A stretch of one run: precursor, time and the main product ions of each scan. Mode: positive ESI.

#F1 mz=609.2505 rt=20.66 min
512.476 | 7
531.250 | 14
549.253 | 12
549.301 | 9
550.249 | 13
550.327 | 7
559.227 | 9
560.258 | 7
591.255 | 100
592.272 | 28

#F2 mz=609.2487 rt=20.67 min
493.280 | 5
531.238 | 12
549.232 | 6
559.234 | 11
591.258 | 100
592.258 | 36
593.274 | 9
594.817 | 6
598.370 | 5
607.256 | 5

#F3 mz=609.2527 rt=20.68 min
515.257 | 10
531.229 | 9
531.326 | 9
532.236 | 8
549.295 | 8
550.274 | 11
551.271 | 9
559.226 | 19
591.261 | 100
592.264 | 40

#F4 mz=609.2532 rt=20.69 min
413.402 | 10
522.238 | 9
531.225 | 21
532.251 | 12
551.260 | 8
559.225 | 13
560.231 | 8
591.265 | 100
592.258 | 48
593.267 | 9

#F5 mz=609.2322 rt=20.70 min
509.398 | 8
531.245 | 18
549.247 | 8
559.237 | 13
560.237 | 9
591.257 | 100
592.263 | 37
592.403 | 10
593.269 | 11

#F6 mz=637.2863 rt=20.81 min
393.073 | 9
525.190 | 14
526.160 | 6
581.241 | 100
582.246 | 35
583.239 | 9

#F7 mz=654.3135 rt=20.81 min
581.232 | 14
581.457 | 5
582.230 | 6
586.950 | 4
637.303 | 100
637.507 | 4
638.316 | 35
639.309 | 8

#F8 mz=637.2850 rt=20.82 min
337.029 | 4
393.082 | 17
525.174 | 11
526.182 | 5
581.238 | 100
582.234 | 29
583.255 | 7

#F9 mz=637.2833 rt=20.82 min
189.181 | 4
337.015 | 4
393.137 | 4
525.179 | 12
581.242 | 100
581.398 | 7
582.238 | 24
583.248 | 5
584.208 | 3

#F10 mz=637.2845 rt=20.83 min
147.127 | 4
337.013 | 5
393.086 | 11
393.129 | 4
525.177 | 15
526.193 | 4
581.242 | 100
582.246 | 26
582.420 | 6
583.245 | 5

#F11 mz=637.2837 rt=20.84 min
99.052 | 4
337.015 | 3
369.230 | 5
393.086 | 3
525.179 | 13
526.175 | 4
581.238 | 100
581.424 | 4
582.249 | 29
583.235 | 7

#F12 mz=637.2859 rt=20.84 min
232.158 | 3
393.097 | 6
525.184 | 8
526.168 | 7
581.243 | 100
581.470 | 4
582.254 | 26
582.336 | 7
583.256 | 5
583.350 | 4

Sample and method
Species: Eremophila magnifica
Acquired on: micrOTOF-Q II
Phylogenetic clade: h
Material: leaf extract
Setting: eremean
Project: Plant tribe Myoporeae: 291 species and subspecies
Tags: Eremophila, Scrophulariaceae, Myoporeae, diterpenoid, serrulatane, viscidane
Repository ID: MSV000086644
